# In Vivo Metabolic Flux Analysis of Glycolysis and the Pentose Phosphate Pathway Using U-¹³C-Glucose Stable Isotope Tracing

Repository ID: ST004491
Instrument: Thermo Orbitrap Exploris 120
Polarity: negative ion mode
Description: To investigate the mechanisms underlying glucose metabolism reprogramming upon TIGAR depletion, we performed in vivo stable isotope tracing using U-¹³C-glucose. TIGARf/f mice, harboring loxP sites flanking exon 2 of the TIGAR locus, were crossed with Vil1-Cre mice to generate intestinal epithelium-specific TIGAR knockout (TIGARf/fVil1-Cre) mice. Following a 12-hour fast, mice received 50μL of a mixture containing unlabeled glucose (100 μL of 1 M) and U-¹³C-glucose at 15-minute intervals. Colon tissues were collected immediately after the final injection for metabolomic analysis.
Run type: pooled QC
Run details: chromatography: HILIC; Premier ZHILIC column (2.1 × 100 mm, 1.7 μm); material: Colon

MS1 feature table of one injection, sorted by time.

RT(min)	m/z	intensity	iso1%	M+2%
3.52	165.8925	5.0e4	-	-
3.52	332.9157	4.1e4	-	-
3.53	228.9934	4.2e5	8	-
3.53	164.8319	2.6e5	-	-
3.53	165.8300	2.2e5	-	-
3.53	195.9059	1.1e5	-	-
3.53	164.0718	7.4e4	-	-
3.53	239.9685	6.8e4	-	-
3.53	396.1232	5.0e4	-	-
3.53	268.8009	4.7e4	-	-
3.53	297.2435	4.6e4	-	-
3.53	154.9338	2.3e5	-	-
3.53	201.0709	2.1e5	17	-
3.53	161.0218	2.1e5	-	-
3.53	156.9123	1.7e5	-	-
3.53	182.9301	1.2e5	-	-
3.53	178.8736	1.1e5	-	-
3.53	176.8767	8.3e4	-	-
3.53	210.8420	7.5e4	-	-
3.53	152.8835	6.8e4	-	-
3.53	208.8451	5.6e4	-	-
3.53	203.9920	5.3e4	-	-
3.53	270.7980	4.9e4	-	-
3.53	226.8162	4.7e4	-	-
3.53	150.8866	4.7e4	-	-
3.53	262.7836	4.6e4	-	-
3.53	272.8831	4.5e4	-	-
3.54	174.8286	4.1e5	-	-
3.54	257.8191	2.0e5	-	-
3.54	221.8425	1.9e5	-	-
3.54	176.8259	1.3e5	-	-
3.54	259.8159	8.1e4	-	-
3.54	198.8087	6.2e4	-	-
3.54	226.8090	6.0e4	-	-
3.54	255.8370	5.9e4	-	-
3.54	254.8359	4.6e4	-	-
3.54	256.7655	4.6e4	-	-
3.55	153.8685	3.5e5	-	-
3.55	294.7084	3.2e5	-	-
3.55	292.7119	2.7e5	-	-
3.55	155.8655	2.6e5	-	-
3.55	296.7050	2.1e5	-	-
3.55	293.7101	1.3e5	-	-
3.55	189.8612	1.3e5	-	-
3.55	295.7068	1.3e5	-	-
3.55	191.8581	9.9e4	-	-
3.55	298.7018	9.5e4	-	-
3.55	259.7600	7.6e4	-	-
3.55	260.7591	7.2e4	-	-
3.55	291.7133	6.5e4	-	-
3.55	156.8655	4.9e4	-	-
3.55	227.0741	5.8e4	-	-
3.55	159.0427	4.6e4	-	-
3.56	219.8454	2.3e5	-	-
3.56	255.8220	2.1e5	-	-
3.56	177.9032	7.1e4	-	-
3.56	261.8923	5.0e4	-	-
3.57	227.2017	4.6e4	-	-
3.57	209.7874	4.4e4	-	-
3.58	244.0677	6.2e4	-	-
3.58	193.9525	3.9e4	-	-
3.58	190.8592	2.0e5	-	-
3.58	232.9240	1.7e5	-	-
3.58	192.8562	1.4e5	-	-
3.58	194.9502	8.8e4	-	-
3.58	192.9585	8.0e4	-	-
3.58	229.9295	5.5e4	-	-
3.58	218.9945	4.0e4	-	-
3.58	353.9418	3.9e4	-	-
3.59	230.9270	2.5e5	-	-
3.59	176.9811	2.0e5	11	44
3.59	189.8818	1.8e5	-	-
3.59	212.9273	7.0e4	-	-
3.59	186.8870	6.4e4	-	-
3.59	188.8837	5.1e4	-	-
3.59	337.3112	5.1e4	-	-
3.59	279.0158	4.3e4	-	-
3.60	211.9292	3.1e5	3	36
3.60	187.8848	2.7e5	-	-
3.60	359.0146	5.4e4	20	-
3.61	203.0232	3.5e5	7	-
3.61	210.9313	1.1e5	-	-
3.61	167.9393	8.1e4	-	-
3.61	157.0356	7.1e4	-	-
3.61	376.9873	5.3e4	-	-
3.61	240.8708	4.1e4	-	-
3.62	194.9059	3.9e5	-	-
3.62	191.9838	3.3e5	6	-
3.62	190.9860	1.3e5	9	16
3.62	283.0286	8.7e4	21	13
3.62	377.9852	7.0e4	-	-
3.62	343.0370	6.5e4	35	27
3.62	195.9059	6.4e4	19	-
3.62	171.0148	4.4e4	-	-
3.62	271.9405	4.2e4	-	-
3.62	194.0823	4.1e4	-	-
3.62	158.9392	3.2e5	-	-
3.62	265.1479	1.3e5	15	5
3.62	218.9583	8.8e4	-	-
3.62	319.0803	7.4e4	11	32
3.62	211.9198	4.5e4	-	-
3.62	176.9603	4.3e4	-	-
3.62	240.9688	4.1e4	-	-
3.62	205.9631	4.0e4	-	-
3.63	221.0667	1.1e5	14	-
3.63	290.9450	7.6e4	-	-
3.63	171.0663	5.2e4	-	-
3.63	184.0103	4.7e4	-	-
3.63	174.9923	4.7e4	-	-
3.64	300.0395	2.7e5	11	-
3.64	167.0132	2.0e5	-	-
3.64	217.0298	1.7e5	-	-
3.64	154.9474	1.3e5	-	-
3.64	172.9580	1.0e5	-	-
3.64	175.9625	6.7e4	-	-
3.64	192.9813	4.8e4	-	-
3.64	209.0668	4.3e4	-	-
3.64	267.0251	4.1e4	-	-
3.64	267.0127	4.0e4	-	-
3.65	179.0561	3.5e5	7	-
3.65	187.0724	2.4e5	8	-
3.65	212.0235	1.8e5	7	-
3.65	152.9959	1.1e5	-	-
3.65	196.9944	7.1e4	-	-
3.65	161.0455	6.9e4	-	-
3.65	287.9942	5.4e4	20	-
3.65	218.0670	5.3e4	-	-
3.65	223.0283	5.1e4	-	-
3.65	249.1497	5.0e4	13	-
3.65	193.0869	4.3e4	-	-
3.66	204.1241	3.1e5	10	-
3.66	396.2179	1.8e5	21	-
3.66	190.1085	1.6e5	-	-
3.66	221.0307	1.4e5	-	-
3.66	164.0928	1.1e5	-	-
3.66	181.0717	1.0e5	-	-
3.66	256.0592	1.0e5	-	-
3.66	283.1038	8.2e4	-	-
3.66	172.0979	7.2e4	-	-
3.66	239.0675	7.1e4	-	-
3.66	160.0979	6.5e4	-	-
3.66	221.1549	5.0e4	-	-
3.66	268.1402	4.9e4	-	-
3.66	323.2341	4.7e4	-	-
3.66	178.0722	4.2e4	-	-
3.67	282.9991	7.4e4	-	-
3.67	396.9793	3.9e4	-	-
3.70	187.0015	1.0e5	-	-
3.70	201.0708	6.5e4	-	-
3.70	353.2099	5.3e4	-	-
3.70	160.9930	5.5e4	-	-
3.71	203.0868	1.5e5	-	-
3.71	161.0218	1.3e5	-	-
3.72	202.0788	2.7e5	-	-
3.72	160.0378	1.5e5	-	-
3.72	258.9637	5.7e4	-	-
3.72	159.0421	4.7e4	-	-
3.72	250.9758	4.6e4	-	-
3.72	240.9522	4.5e4	-	-
3.73	216.0818	4.9e4	-	-
3.75	299.0024	2.5e5	17	-
3.76	223.0823	4.0e4	-	-
3.79	238.9939	1.6e5	8	9
3.79	151.0183	6.8e4	-	-
3.79	195.0445	2.3e5	6	4
3.81	247.0823	8.4e4	-	-
3.81	325.1141	6.7e4	13	-
3.82	219.0985	6.3e4	8	-
3.82	163.0611	4.6e4	-	-
3.83	268.0591	8.9e4	12	-
3.84	341.1089	4.1e4	17	-
3.85	211.0823	3.2e5	9	4
3.85	200.0332	4.2e4	-	-
3.86	221.0307	2.5e5	-	-
3.86	327.1297	1.2e5	16	-
3.86	323.2340	6.1e4	18	-
3.86	397.2213	4.1e4	-	-
3.87	164.0929	1.5e5	7	-
3.87	239.0673	8.4e4	-	-
3.87	156.0779	8.3e4	7	17
3.87	268.1401	6.7e4	11	10
3.87	215.1038	4.5e4	-	-
3.88	190.1085	2.2e5	-	-
3.88	159.0775	9.9e4	7	-
3.88	172.0980	9.8e4	-	-
3.88	293.1760	9.0e4	-	-
3.88	262.0932	8.7e4	18	-
3.88	160.0979	6.6e4	-	-
3.88	183.1139	5.1e4	-	-
3.88	192.9814	4.8e4	-	-
3.88	202.0723	4.5e4	-	-
3.88	396.2179	1.9e5	-	-
3.88	155.0463	9.6e4	-	-
3.88	181.0717	7.5e4	8	-
3.88	221.1548	6.1e4	17	-
3.88	223.0282	5.8e4	-	-
3.88	185.0126	4.6e4	-	-
3.88	184.0617	4.4e4	15	-
3.89	237.0915	1.1e5	8	-
3.89	189.0405	8.9e4	7	-
3.89	249.1496	6.3e4	-	-
3.89	176.9603	4.1e4	-	-
3.90	204.1241	3.5e5	-	-
3.90	191.9839	2.9e5	-	-
3.90	184.0102	4.4e4	-	-
3.91	203.0232	3.4e5	7	-
3.91	283.0684	1.2e5	11	-
3.91	238.9688	9.6e4	-	-
3.91	175.9625	5.6e4	-	-
3.91	187.1089	5.3e4	-	-
3.92	154.9475	1.5e5	-	-
3.92	190.9860	1.2e5	8	-
3.92	172.9580	1.1e5	-	-
3.92	218.9583	9.4e4	-	-
3.92	196.9944	6.6e4	-	-
3.92	203.0296	5.3e4	-	-
3.92	283.0286	4.6e4	-	-
3.92	294.9030	4.6e4	-	-
3.92	174.9925	3.9e4	-	-
3.92	170.0459	7.4e4	-	-
3.92	290.0883	4.6e4	-	-
3.93	151.0402	4.6e4	-	-
3.94	198.9921	6.2e4	-	-
3.94	193.0871	4.7e4	-	-
3.95	199.0015	1.2e5	9	-
3.95	276.9864	7.5e4	-	-
3.95	175.0250	7.1e4	-	-
3.96	220.1191	2.3e5	13	-
3.96	277.9841	1.1e5	-	-
3.96	178.0722	1.0e5	-	-
3.96	243.0180	8.6e4	-	-
3.96	160.0616	8.3e4	-	-
3.96	243.0359	7.6e4	-	-
3.96	233.9944	6.8e4	-	-
3.96	199.0464	5.6e4	-	-
3.96	182.0663	2.0e5	-	-
3.96	182.0572	9.9e4	-	-
3.96	190.0358	4.5e4	-	-
3.97	185.0763	2.5e5	-	-
3.97	173.0092	2.3e5	9	-
3.97	228.0281	8.3e4	-	-
3.97	212.0542	5.1e4	-	-
3.98	157.0357	6.7e4	-	-
3.98	226.0126	4.9e4	-	-
3.98	272.0623	4.2e4	-	-
3.99	158.9392	2.6e5	-	-
3.99	173.0932	2.6e5	6	-
3.99	226.9964	1.7e5	-	-
3.99	342.0265	1.6e5	-	-
3.99	221.9844	1.0e5	-	-
3.99	182.0320	8.3e4	-	-
3.99	329.9917	8.3e4	-	-
3.99	293.0216	8.1e4	-	-
3.99	208.9855	7.1e4	-	-
3.99	206.0104	5.4e4	-	-
3.99	228.9935	5.4e4	-	-
3.99	337.3113	4.8e4	-	-
3.99	159.9392	4.5e4	-	-
3.99	194.9058	1.6e5	-	-
3.99	163.0249	8.7e4	-	-
3.99	166.0134	6.9e4	-	-
4.00	347.0843	1.8e5	-	-
4.00	281.9966	4.0e4	-	-
4.01	165.0054	1.7e5	-	-
4.01	266.0190	1.4e5	15	-
4.01	264.9518	1.2e5	-	-
4.01	249.9357	1.0e5	-	-
4.01	300.9670	9.7e4	-	-
4.01	239.9482	9.7e4	-	-
4.01	243.9316	9.0e4	-	-
4.01	181.9675	5.3e4	-	-
4.01	246.9424	5.0e4	-	-
4.01	241.9436	4.7e4	-	-
4.01	290.9450	4.0e4	-	-
4.01	199.9784	3.9e4	-	-
4.02	154.9442	2.5e5	9	-
4.02	261.9786	2.0e5	11	-
4.02	198.9704	1.4e5	-	-
4.02	365.9606	1.1e5	-	-
4.02	364.9627	9.4e4	-	-
4.02	240.9460	8.3e4	-	-
4.02	341.9162	8.2e4	-	-
4.02	227.9287	7.8e4	12	-
4.02	245.9396	5.8e4	-	-
4.02	198.9341	4.7e4	-	-
4.02	286.0601	4.7e4	-	-
4.03	223.9326	2.8e5	19	6
4.03	396.0059	2.1e5	18	24
4.03	160.0377	1.1e5	-	-
4.03	331.0126	1.0e5	22	23
4.03	161.0218	9.6e4	-	-
4.03	206.9218	6.8e4	14	-
4.03	226.0391	6.4e4	10	-
4.03	187.9115	4.4e4	-	-
4.03	366.9577	4.3e4	-	-
4.04	268.0938	9.0e4	17	-
4.04	150.0230	5.9e4	15	-
4.05	394.9870	4.5e4	-	-
4.05	268.0137	4.0e4	-	-
4.06	229.9874	3.2e5	-	-
4.06	185.0125	3.0e5	6	5
4.06	163.0613	7.1e4	-	-
4.06	393.9893	5.6e4	-	-
4.06	355.0020	4.5e4	23	-
4.07	282.0289	1.3e5	-	-
4.07	316.0344	8.1e4	-	-
4.07	311.9944	5.6e4	-	-
4.07	337.0672	4.1e4	-	-
4.07	152.0023	4.1e4	-	-
4.07	332.0447	4.2e5	14	4
4.07	211.0395	3.5e5	5	5
4.07	238.0504	1.0e5	-	-
4.07	306.0764	9.7e4	-	-
4.07	298.0239	7.6e4	12	-
4.07	255.0772	5.1e4	-	-
4.08	209.0303	2.2e5	-	-
4.08	233.0079	9.7e4	-	-
4.08	159.9914	5.8e4	-	-
4.08	195.0512	5.4e4	-	-
4.08	275.0299	5.3e4	-	-
4.08	261.1317	5.2e4	-	-
4.08	323.0532	4.3e4	-	-
4.09	204.9791	1.8e5	10	-
4.09	212.0527	1.7e5	12	14
4.09	257.0659	1.6e5	-	-
4.09	203.9813	1.5e5	8	37
4.09	276.0273	1.1e5	-	-
4.09	318.0492	8.5e4	-	-
4.09	343.1224	6.0e4	-	-
4.09	290.0994	5.7e4	-	-
4.09	249.1495	5.0e4	-	-
4.09	256.9999	4.7e4	-	-
4.09	222.9898	4.1e4	-	-
4.10	189.0881	3.3e5	9	-
4.10	287.9943	2.2e5	16	-
4.10	179.0642	1.7e5	-	-
4.10	215.0328	7.7e4	-	-
4.10	251.0110	7.2e4	-	-
4.10	337.3113	6.9e4	25	-
4.10	234.0056	5.8e4	-	-
4.10	247.0008	5.4e4	-	-
4.10	297.2436	4.2e4	22	-
4.10	236.1054	3.9e4	-	-
4.10	173.0093	3.6e5	-	-
4.10	159.0776	2.5e5	-	-
4.10	158.9392	2.2e5	-	-
4.10	226.9965	2.0e5	-	-
4.10	230.0522	1.7e5	12	10
4.10	294.0269	1.6e5	-	-
4.10	178.0723	1.2e5	-	-
4.10	237.0916	1.0e5	-	-
4.10	252.0159	7.3e4	-	-
4.10	342.0266	7.0e4	-	-
4.10	166.9837	6.9e4	-	-
4.10	157.0358	6.0e4	-	-
4.10	270.0292	5.9e4	-	-
4.10	160.9354	5.5e4	-	-
4.10	226.0125	4.4e4	-	-
4.10	264.0023	4.1e4	-	-
4.11	239.0772	4.1e5	-	-
4.11	236.9712	3.8e5	-	-
4.11	307.0670	3.4e5	9	-
4.11	383.1144	2.7e5	13	-
4.11	208.9852	2.4e5	-	-
4.11	326.0528	2.2e5	-	-
4.11	191.9839	2.1e5	-	-
4.11	154.9475	2.1e5	-	-
4.11	203.0291	1.8e5	-	-
4.11	281.0215	1.8e5	-	-
4.11	196.9944	1.4e5	-	-
4.11	172.9579	1.4e5	-	-
4.11	396.2179	1.2e5	-	-
4.11	161.0218	1.1e5	-	-
4.11	190.9860	8.0e4	-	-
4.11	238.9689	5.8e4	-	-
4.11	190.0357	5.4e4	-	-
4.11	178.9840	4.7e4	-	-
4.12	252.0468	3.5e5	-	-
4.12	204.1242	1.7e5	-	-
4.12	230.0645	1.6e5	-	-
4.12	221.0307	1.2e5	-	-
4.12	190.1084	8.7e4	-	-
4.12	242.0758	6.7e4	-	-
4.12	164.0929	4.9e4	-	-
4.13	334.0496	3.6e5	-	-
4.13	370.0165	2.1e5	-	-
4.13	376.0715	2.0e5	-	-
4.13	294.0685	1.2e5	-	-
4.13	288.0140	1.2e5	-	-
4.13	261.0594	6.9e4	-	-
4.13	233.9920	5.0e4	-	-
4.13	342.1123	4.2e4	-	-
4.13	211.0014	2.2e5	-	-
4.13	156.0280	9.0e4	-	-
4.13	293.0043	5.6e4	-	-
4.14	282.0572	3.6e5	17	-
4.14	160.0375	1.6e5	-	-
4.14	337.2361	5.2e4	-	-
4.15	155.0323	4.8e4	-	-
4.15	202.0737	4.5e4	-	-
